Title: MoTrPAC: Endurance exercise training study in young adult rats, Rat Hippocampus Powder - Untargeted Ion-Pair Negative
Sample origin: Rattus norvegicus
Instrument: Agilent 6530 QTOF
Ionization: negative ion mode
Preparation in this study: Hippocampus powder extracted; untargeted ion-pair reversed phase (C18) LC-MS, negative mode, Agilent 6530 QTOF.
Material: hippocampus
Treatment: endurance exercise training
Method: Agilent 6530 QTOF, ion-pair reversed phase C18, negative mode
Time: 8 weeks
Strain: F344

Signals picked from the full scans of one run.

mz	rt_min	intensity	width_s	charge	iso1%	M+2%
561.355	16.88	1.1e3	7	-	-	-
915.528	16.88	1.0e3	27	-	-	-
797.555	16.90	1.1e3	19	-	-	-
963.492	16.91	1.2e3	34	-	-	-
390.001	16.91	1.2e3	37	-	-	-
613.383	16.91	1.1e3	10	-	-	-
928.544	16.91	1.1e3	18	1	83	-
1094.016	16.91	1.1e3	10	2	116	-
854.525	16.91	1.0e3	10	-	-	-
819.558	16.93	4.8e3	35	1	49	-
484.276	16.93	1.2e3	12	-	-	-
392.976	16.93	1.1e3	14	-	-	-
610.409	16.93	1.0e3	10	-	-	-
762.572	16.95	2.2e3	10	-	-	-
903.468	16.95	1.7e3	8	2	75	-
842.578	16.95	1.4e3	27	-	-	-
931.537	16.95	1.1e3	21	-	-	-
1039.017	16.95	1.1e3	17	-	-	-
1018.011	16.96	2.7e3	10	2	127	-
667.430	16.96	1.5e3	17	-	-	-
1054.229	16.96	1.3e3	7	-	-	-
879.515	16.96	1.2e3	17	-	-	-
850.579	16.96	1.1e3	9	-	-	-
794.541	16.98	3.5e3	36	-	-	-
775.592	16.98	1.4e3	44	1	67	-
636.424	16.98	1.3e3	12	-	-	-
803.616	16.98	1.2e3	5	-	-	-
743.638	16.98	1.0e3	16	-	-	-
791.517	16.99	1.7e3	8	-	-	-
614.252	17.01	1.8e3	12	-	-	-
623.573	17.01	1.2e3	17	-	-	-
736.056	17.01	1.0e3	57	-	-	-
895.769	17.03	4.0e3	6	1	64	-
535.223	17.03	3.7e3	9	-	-	-
425.276	17.03	3.3e3	12	-	-	-
652.503	17.03	2.4e3	9	1	54	43
465.176	17.03	2.3e3	6	-	-	-
359.295	17.03	2.1e3	8	-	-	-
538.199	17.03	1.7e3	11	-	-	-
639.401	17.03	1.2e3	13	-	-	-
759.475	17.03	1.1e3	9	-	-	-
529.274	17.04	3.5e3	12	1	35	-
649.526	17.04	3.1e3	7	-	-	-
756.500	17.04	2.3e3	9	1	53	-
734.505	17.04	2.2e3	10	1	43	-
650.528	17.04	2.2e3	8	1	47	-
431.226	17.04	1.9e3	10	-	-	-
620.202	17.04	1.7e3	8	-	-	-
513.229	17.04	1.5e3	15	-	-	-
613.560	17.06	3.6e3	12	1	51	-
1029.874	17.06	3.2e3	14	-	-	-
428.251	17.06	2.8e3	11	-	-	-
510.254	17.06	2.1e3	12	1	51	-
426.278	17.06	2.0e3	8	-	-	-
507.278	17.06	1.6e3	11	-	-	-
611.278	17.06	1.6e3	9	-	-	-
1031.877	17.06	1.3e3	13	1	52	-
873.775	17.06	1.2e3	5	1	63	-
63.993	17.06	1.2e3	22	-	-	-
561.485	17.06	1.0e3	12	-	-	-
617.227	17.08	2.2e3	10	1	28	-
753.527	17.08	1.6e3	6	1	59	-
454.223	17.08	1.4e3	11	-	-	-
889.523	17.08	1.2e3	15	-	-	-
1070.100	17.08	1.1e3	8	-	-	-
1011.856	17.09	3.2e3	11	1	81	48
255.233	17.09	2.0e3	23	-	-	-
959.966	17.09	1.2e3	8	-	-	-
947.970	17.11	1.9e3	10	1	60	-
957.474	17.11	1.7e3	9	-	-	-
744.602	17.11	1.2e3	4	-	-	-
853.552	17.11	1.1e3	19	-	-	-
1030.877	17.13	2.7e3	12	-	-	-
763.577	17.13	1.7e3	8	-	-	-
850.547	17.13	1.1e3	8	-	-	-
391.284	17.14	1.9e3	10	-	-	-
572.313	17.14	1.7e3	8	1	47	-
937.480	17.14	1.6e3	11	2	84	-
850.639	17.14	1.1e3	31	-	-	-
593.552	17.14	1.1e3	4	-	-	-
564.344	17.16	3.4e3	8	1	38	-
948.475	17.16	1.8e3	11	2	63	-
958.964	17.16	1.6e3	13	-	-	-
626.548	17.16	1.6e3	34	-	-	-
977.914	17.16	1.3e3	9	1	79	-
834.581	17.16	1.1e3	19	-	-	-
394.257	17.18	1.8e3	8	-	-	-
957.636	17.18	1.7e3	27	3	98	-
1116.025	17.18	1.5e3	11	-	-	-
814.561	17.18	1.4e3	17	-	-	-
1118.011	17.19	2.5e3	12	-	-	-
1105.038	17.19	1.5e3	9	2	161	-
915.533	17.19	1.0e3	13	-	-	-
1095.024	17.21	4.6e3	11	2	99	-
1158.998	17.21	3.0e3	10	2	130	-
958.620	17.21	1.9e3	19	-	-	-
1179.999	17.21	1.1e3	13	2	107	-
446.331	17.23	3.2e3	6	1	38	-
1137.511	17.23	2.1e3	10	2	96	-
781.572	17.23	1.8e3	16	-	-	-
494.329	17.23	1.5e3	12	-	-	-
781.564	17.24	1.7e3	10	-	-	-
1158.518	17.24	1.3e3	9	-	-	-
940.606	17.24	1.1e3	16	-	-	-
409.311	17.26	4.2e3	8	-	-	-
854.575	17.26	1.1e3	13	-	-	-
857.568	17.26	1.1e3	24	-	-	-
910.647	17.26	1.0e3	9	-	-	-
733.547	17.28	1.1e3	34	-	-	-
947.576	17.28	1.1e3	16	-	-	-
836.522	17.29	1.2e3	18	-	-	-
832.666	17.29	1.0e3	18	-	-	-
472.348	17.31	3.0e3	9	1	25	-
627.571	17.31	1.7e3	6	-	-	-
931.758	17.31	1.2e3	45	-	-	-
962.536	17.31	1.0e3	9	-	-	-
863.489	17.33	2.5e3	7	1	86	-
877.556	17.33	1.9e3	49	-	-	-
901.569	17.33	1.4e3	12	-	-	-
744.601	17.34	2.4e3	13	-	-	-
896.630	17.34	1.7e3	35	-	-	-
860.565	17.34	1.2e3	9	-	-	-
557.322	17.34	1.2e3	13	-	-	-
819.560	17.36	4.6e3	11	1	63	-
1076.531	17.36	1.8e3	17	-	-	-
862.572	17.38	1.1e3	11	-	-	-
598.970	17.38	1.0e3	25	-	-	-
427.322	17.39	1.7e3	9	-	-	-
740.518	17.39	1.0e3	17	-	-	-
780.518	17.41	1.7e3	8	-	-	-
143.992	17.41	1.5e3	23	-	-	-
839.491	17.43	3.3e3	7	1	50	-
815.547	17.43	1.1e3	11	-	-	-
860.551	17.44	1.6e3	6	-	-	-
818.531	17.44	1.1e3	9	-	-	-
726.625	17.46	1.3e3	15	-	-	-
